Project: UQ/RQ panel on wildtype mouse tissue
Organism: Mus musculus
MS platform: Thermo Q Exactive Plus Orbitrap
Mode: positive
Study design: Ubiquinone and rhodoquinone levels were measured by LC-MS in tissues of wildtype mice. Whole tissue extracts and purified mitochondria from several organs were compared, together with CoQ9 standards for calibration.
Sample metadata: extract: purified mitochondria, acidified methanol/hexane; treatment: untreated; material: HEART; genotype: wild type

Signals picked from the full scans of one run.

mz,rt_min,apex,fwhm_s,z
813.699,2.27,1.9e4,2,-
856.559,2.27,1.5e4,3,-
882.618,2.27,1.7e4,1,-
732.621,2.27,2.1e4,2,-
816.567,2.28,1.7e4,2,-
771.568,2.28,1.7e4,5,-
736.577,2.28,1.5e4,13,-
788.547,2.28,5.3e4,1,-
881.610,2.28,1.5e4,2,-
662.219,2.30,3.2e4,13,-
881.596,2.31,1.5e4,7,1
926.756,2.31,2.6e4,43,-
732.602,2.31,1.8e4,17,-
902.751,2.31,1.5e4,9,-
813.677,2.31,2.2e4,1,-
789.549,2.31,2.5e4,2,-
764.514,2.32,1.8e4,12,-
788.546,2.33,5.3e4,1,-
796.567,2.33,2.2e4,7,-
844.675,2.36,1.8e4,4,-
817.716,2.36,1.6e4,1,-
752.544,2.36,1.8e4,6,-
858.523,2.36,1.7e4,3,-
817.690,2.36,1.7e4,9,-
846.618,2.36,2.7e4,15,-
928.759,2.36,1.8e4,2,-
732.621,2.36,1.6e4,2,-
890.596,2.37,1.5e4,7,-
856.568,2.37,1.5e4,1,-
882.619,2.38,1.6e4,3,-
839.562,2.39,1.7e4,18,-
752.538,2.39,1.5e4,2,-
881.604,2.39,1.6e4,5,-
858.507,2.41,1.6e4,2,-
856.571,2.41,1.6e4,2,-
813.693,2.41,2.4e4,3,-
752.544,2.42,1.6e4,9,-
833.598,2.43,1.5e4,2,-
928.771,2.43,1.7e4,4,-
796.569,2.43,1.9e4,13,-
788.546,2.44,5.6e4,7,-
863.563,2.46,2.1e4,98,-
813.683,2.46,2.1e4,1,-
890.584,2.46,1.6e4,4,-
941.485,2.46,1.5e4,62,-
813.697,2.47,2.0e4,4,-
789.553,2.48,2.9e4,5,-
820.597,2.48,1.8e4,15,-
736.577,2.48,1.8e4,3,-
771.564,2.48,1.6e4,9,-
813.533,2.48,4.1e4,58,-
928.767,2.48,1.8e4,6,-
764.511,2.49,1.5e4,2,-
817.694,2.49,1.5e4,5,-
771.570,2.51,1.5e4,3,-
854.574,2.51,1.7e4,16,-
856.572,2.51,1.5e4,3,-
652.538,2.54,2.2e4,45,-
856.581,2.54,1.8e4,1,-
788.545,2.55,5.5e4,2,-
856.561,2.55,1.6e4,1,-
833.600,2.55,1.5e4,1,-
816.568,2.56,1.8e4,1,-
882.615,2.56,1.6e4,11,-
671.220,2.57,1.8e4,16,-
881.599,2.57,1.7e4,48,-
820.597,2.58,2.1e4,11,-
764.514,2.58,1.6e4,5,-
752.541,2.58,1.8e4,5,-
902.750,2.59,1.7e4,22,-
732.621,2.59,2.0e4,2,-
703.578,2.60,1.6e4,6,1
833.599,2.61,1.6e4,2,-
736.578,2.62,1.6e4,11,-
665.463,2.62,1.9e4,95,-
882.603,2.62,1.5e4,4,-
907.605,2.63,1.8e4,1,-
856.582,2.63,2.4e4,7,-
619.501,2.63,2.1e4,3,-
828.540,2.63,1.5e4,1,-
852.544,2.63,2.1e4,7,1
789.622,2.64,5.2e4,12,-
928.769,2.64,2.0e4,5,-
844.674,2.64,1.5e4,3,-
732.602,2.65,1.9e4,5,-
928.758,2.65,1.7e4,1,-
813.698,2.65,2.3e4,19,-
820.603,2.66,1.7e4,2,-
928.771,2.67,1.8e4,6,-
732.602,2.67,1.8e4,1,-
752.536,2.67,1.5e4,8,-
890.582,2.68,1.5e4,5,-
882.614,2.70,1.6e4,2,-
820.597,2.72,1.8e4,14,-
907.612,2.73,2.2e4,86,-
732.602,2.73,1.5e4,7,-
789.549,2.73,2.9e4,4,-
703.575,2.74,1.7e4,14,-
752.546,2.76,1.6e4,1,-
788.546,2.77,5.7e4,4,-
882.615,2.78,1.7e4,4,-
764.514,2.79,1.6e4,5,-
928.770,2.81,1.9e4,10,-
736.580,2.82,1.7e4,7,-
813.699,2.83,2.0e4,1,-
833.588,2.83,1.6e4,7,-
804.558,2.83,1.9e4,7,-
813.687,2.84,2.2e4,3,-
890.589,2.84,1.6e4,3,-
736.573,2.85,1.9e4,3,-
752.537,2.86,1.5e4,5,-
788.546,2.86,5.7e4,12,-
732.602,2.86,1.5e4,7,-
813.699,2.86,1.8e4,1,-
813.534,2.87,3.5e4,49,-
703.578,2.87,1.6e4,1,-
844.664,2.87,1.5e4,1,-
882.617,2.88,1.6e4,4,-
813.694,2.88,2.0e4,2,-
858.519,2.89,1.7e4,1,-
736.578,2.89,1.6e4,5,-
796.569,2.90,2.0e4,22,-
882.616,2.91,1.5e4,3,-
687.200,2.93,1.7e4,131,-
789.553,2.93,2.7e4,2,-
928.764,2.95,1.7e4,2,-
839.550,2.95,1.5e4,1,-
844.621,2.96,1.6e4,3,-
789.551,3.00,2.3e4,2,-
902.750,3.00,1.6e4,55,-
796.575,3.11,1.7e4,8,-
890.588,3.11,1.5e4,41,-
722.498,3.12,1.7e4,6,-
788.545,3.13,5.3e4,22,-
882.607,3.14,1.6e4,13,-
789.648,3.16,4.4e4,4,-
928.769,3.16,1.8e4,14,-
834.259,3.22,2.3e4,74,-
856.584,3.22,1.7e4,14,-
882.616,3.23,1.6e4,13,-
813.688,3.28,2.0e4,7,-
816.563,3.32,1.8e4,35,-
856.573,3.35,1.7e4,2,-
911.553,3.53,1.9e4,36,-
925.514,3.76,1.6e4,12,-
736.586,3.82,1.7e4,4,-
814.676,3.82,1.5e4,69,-
816.556,3.87,1.9e4,6,-
839.546,3.87,1.8e4,4,-
846.622,3.88,3.8e4,23,-
882.613,3.88,2.3e4,36,-
842.554,3.88,1.5e4,4,-
865.589,3.90,1.5e4,7,-
927.763,3.93,5.7e4,14,-
852.542,3.93,4.5e4,4,1
804.554,3.93,4.4e4,6,1
829.553,3.93,3.6e4,3,-
922.723,3.93,3.3e4,5,1
774.601,3.93,2.7e4,2,-
821.597,3.93,2.2e4,6,-
625.519,3.93,1.9e4,39,-
844.696,3.94,5.5e4,10,-
813.694,3.94,4.4e4,15,-
870.710,3.94,3.8e4,12,1
757.548,3.94,3.8e4,8,-
952.774,3.94,3.4e4,11,-
814.665,3.94,3.4e4,10,-
954.792,3.94,2.9e4,10,1
866.654,3.94,1.9e4,4,-
834.242,3.94,1.8e4,20,-
648.477,3.94,1.7e4,2,-
653.552,3.95,2.5e4,17,-
630.559,3.95,1.9e4,5,-
817.680,3.96,2.8e4,9,-
797.576,3.96,2.1e4,7,-
703.561,3.96,2.0e4,7,-
881.597,3.96,1.7e4,28,-
740.531,3.97,2.1e4,7,-
847.624,3.97,2.1e4,25,-
893.671,3.97,1.7e4,14,-
655.568,3.97,1.7e4,14,-
845.698,3.98,3.1e4,10,-
820.604,3.99,4.2e4,21,-
730.561,3.99,4.0e4,6,-
838.553,3.99,3.7e4,8,-
875.742,3.99,3.3e4,15,-
762.486,3.99,2.3e4,7,-
839.529,3.99,2.1e4,9,-
828.671,3.99,1.7e4,7,-
842.676,3.99,1.5e4,6,-
693.540,4.00,3.1e4,8,-
689.524,4.00,2.5e4,7,-
763.498,4.00,2.0e4,3,-
798.555,4.00,1.9e4,9,-
941.794,4.00,1.7e4,14,-
749.532,4.01,4.4e4,13,-
813.668,4.01,3.4e4,4,-
892.677,4.01,2.9e4,15,-
940.775,4.01,1.6e4,12,-
886.767,4.02,4.2e4,14,1
828.528,4.02,2.9e4,6,-
884.754,4.02,2.5e4,10,1
845.678,4.02,2.5e4,5,-
694.547,4.02,2.3e4,4,-
821.606,4.02,2.2e4,6,-
953.777,4.02,2.2e4,14,-
978.788,4.02,2.0e4,12,-
692.529,4.03,4.4e4,26,-
772.594,4.03,2.9e4,12,-
714.532,4.03,2.4e4,7,-
929.779,4.04,4.2e4,13,-
720.559,4.04,3.0e4,14,-
922.735,4.04,2.0e4,4,-
618.419,4.04,1.5e4,4,-
776.567,4.05,4.6e4,11,1
754.575,4.05,3.8e4,11,-
710.499,4.05,2.0e4,2,-
938.458,4.05,2.0e4,11,-
858.528,4.05,1.7e4,9,-
915.762,4.05,1.6e4,15,-
646.485,4.05,1.6e4,4,-
952.583,4.05,1.6e4,10,-
742.542,4.06,4.0e4,14,-
842.534,4.07,2.7e4,11,-
753.522,4.08,3.0e4,6,-
738.505,4.08,2.5e4,5,-
775.583,4.08,2.3e4,4,-
938.444,4.08,1.8e4,4,-
612.179,4.08,1.8e4,6,-
833.243,4.08,1.7e4,12,-
818.451,4.09,4.2e4,18,-
833.442,4.09,2.9e4,11,-
603.531,4.09,2.6e4,3,-
611.181,4.09,2.5e4,3,-
637.388,4.09,1.8e4,8,-
864.518,4.09,1.6e4,10,-
645.492,4.10,4.5e4,6,-
660.492,4.10,3.6e4,9,-
730.424,4.10,2.5e4,8,-
864.667,4.10,1.8e4,6,-
638.656,4.11,2.6e4,10,-
726.535,4.11,2.6e4,13,1
795.459,4.11,1.9e4,4,-
669.416,4.11,1.6e4,6,-
629.514,4.12,4.2e4,4,-
611.627,4.12,4.1e4,11,-
646.476,4.12,2.0e4,7,-
818.615,4.13,3.6e4,14,1
674.499,4.13,3.6e4,10,-
676.424,4.13,3.4e4,6,-
652.534,4.13,3.2e4,6,-
737.553,4.13,2.2e4,4,-
655.485,4.13,1.8e4,7,-
838.638,4.14,5.8e4,5,1
616.467,4.14,5.7e4,32,-
878.500,4.14,5.1e4,10,-
693.522,4.14,5.1e4,11,-
701.545,4.14,4.1e4,8,-
740.555,4.14,3.5e4,5,-
675.503,4.14,2.9e4,7,-
712.576,4.14,2.5e4,7,-
710.496,4.14,2.5e4,6,-
862.655,4.14,2.4e4,14,-
771.586,4.14,2.2e4,4,-
710.576,4.14,2.0e4,5,-
803.593,4.14,1.9e4,6,-
623.460,4.14,1.5e4,9,-
752.068,4.15,5.5e4,12,-
867.660,4.15,4.4e4,11,-
660.484,4.15,4.2e4,7,-
728.576,4.15,3.4e4,7,-
715.539,4.15,3.1e4,6,-
920.702,4.15,3.0e4,11,-
636.482,4.15,2.6e4,10,1
630.609,4.15,2.4e4,6,-
890.637,4.15,1.9e4,14,-
925.652,4.15,1.8e4,6,-
686.198,4.15,1.5e4,13,-
649.497,4.16,4.4e4,12,-
746.570,4.16,4.1e4,8,-
606.972,4.16,4.0e4,12,-
876.663,4.16,3.9e4,20,-
693.449,4.16,3.9e4,5,-
789.606,4.16,3.5e4,9,-
726.545,4.16,3.2e4,6,-
904.672,4.16,2.7e4,6,-
696.515,4.16,2.6e4,8,-
683.518,4.16,2.4e4,4,-
908.540,4.16,2.4e4,10,-
682.492,4.16,2.4e4,9,-
685.507,4.16,2.3e4,7,-
964.733,4.16,2.3e4,4,-
833.616,4.16,2.1e4,9,-
622.447,4.16,2.1e4,12,-
669.514,4.16,2.0e4,4,-
616.457,4.17,5.1e4,5,-
795.436,4.17,2.9e4,5,-
854.578,4.17,2.8e4,26,-
641.469,4.17,1.7e4,9,-
877.654,4.17,1.7e4,11,-
665.008,4.18,5.2e4,13,-
766.517,4.18,5.1e4,7,-
832.639,4.18,4.9e4,13,-
659.507,4.18,4.3e4,6,-
670.517,4.18,4.3e4,11,-
755.549,4.18,2.3e4,4,-
721.538,4.18,1.9e4,4,-
922.709,4.18,1.8e4,5,-
894.676,4.18,1.6e4,18,-
694.027,4.19,5.3e4,12,-
798.579,4.19,5.2e4,4,-
742.559,4.19,4.3e4,6,-
723.524,4.19,4.2e4,6,-
839.130,4.19,4.1e4,14,-
687.550,4.19,4.1e4,14,-
731.562,4.19,3.6e4,6,-
907.563,4.19,3.6e4,2,-
861.474,4.19,3.0e4,5,-
753.494,4.19,2.9e4,6,-
696.529,4.19,2.8e4,4,-
697.520,4.19,2.7e4,7,-
605.404,4.19,2.5e4,14,-
737.048,4.19,2.3e4,10,-
781.089,4.20,5.0e4,17,-
714.545,4.20,4.5e4,14,-
626.488,4.20,4.2e4,11,-
610.499,4.20,4.1e4,14,-
704.520,4.20,3.6e4,21,-
734.566,4.20,3.1e4,6,-
881.279,4.20,2.9e4,6,-
669.405,4.20,2.9e4,10,-
802.599,4.20,2.8e4,11,-
671.507,4.20,2.8e4,12,-
897.169,4.20,2.5e4,6,-
631.361,4.20,2.5e4,4,-
712.553,4.20,2.1e4,4,-
811.611,4.20,2.0e4,2,-
890.658,4.20,2.0e4,10,-
891.662,4.20,1.9e4,6,-
634.981,4.20,1.8e4,8,-
622.434,4.20,1.6e4,13,-
743.431,4.20,1.6e4,13,-
810.105,4.21,4.2e4,7,-
729.550,4.21,3.2e4,9,-
699.508,4.21,2.5e4,7,-
814.624,4.21,2.4e4,4,-
868.138,4.21,2.4e4,2,-
841.558,4.21,2.0e4,4,-
861.637,4.21,1.8e4,15,-
926.185,4.21,1.8e4,5,-
663.999,4.21,1.7e4,12,-
722.039,4.21,1.6e4,17,-
911.695,4.21,1.6e4,4,-
875.635,4.21,1.6e4,3,-
638.550,4.22,3.1e4,3,-
718.549,4.22,2.6e4,6,-
967.656,4.22,1.6e4,6,-
889.643,4.22,1.6e4,2,-
816.646,4.23,4.0e4,6,-
781.611,4.23,3.4e4,4,-
743.557,4.23,3.1e4,14,-
956.733,4.23,3.0e4,10,1
928.648,4.23,2.7e4,4,-
622.529,4.23,2.6e4,5,-
939.503,4.23,2.5e4,5,-
627.495,4.23,2.3e4,4,-
631.469,4.23,2.3e4,8,-
921.732,4.23,2.3e4,12,-
727.577,4.23,1.8e4,5,-
702.542,4.24,4.9e4,4,1
698.530,4.24,3.8e4,12,-
925.674,4.24,3.7e4,10,-
771.596,4.24,3.7e4,4,-
904.694,4.24,3.3e4,9,-
924.642,4.24,2.8e4,7,-
908.696,4.24,2.7e4,6,-
881.294,4.24,2.7e4,10,-
666.561,4.24,2.4e4,9,-
948.732,4.24,2.3e4,4,-
989.691,4.24,2.2e4,4,-
955.715,4.24,2.0e4,10,-
954.706,4.24,1.9e4,4,-
988.694,4.24,1.9e4,10,-
880.287,4.24,1.8e4,4,-
903.659,4.24,1.6e4,6,-
825.651,4.24,1.5e4,4,-
684.563,4.25,5.7e4,4,-
728.585,4.25,5.6e4,8,-
730.404,4.25,4.9e4,8,-
776.583,4.25,4.0e4,17,-
705.497,4.25,3.9e4,7,-
909.690,4.25,3.8e4,5,-
814.643,4.25,3.3e4,4,-
860.666,4.25,3.3e4,12,-
884.691,4.25,3.2e4,11,-
800.591,4.25,2.9e4,12,-
839.652,4.25,2.9e4,8,-
845.629,4.25,2.8e4,10,-
903.676,4.25,2.6e4,7,-
819.610,4.25,2.4e4,7,-
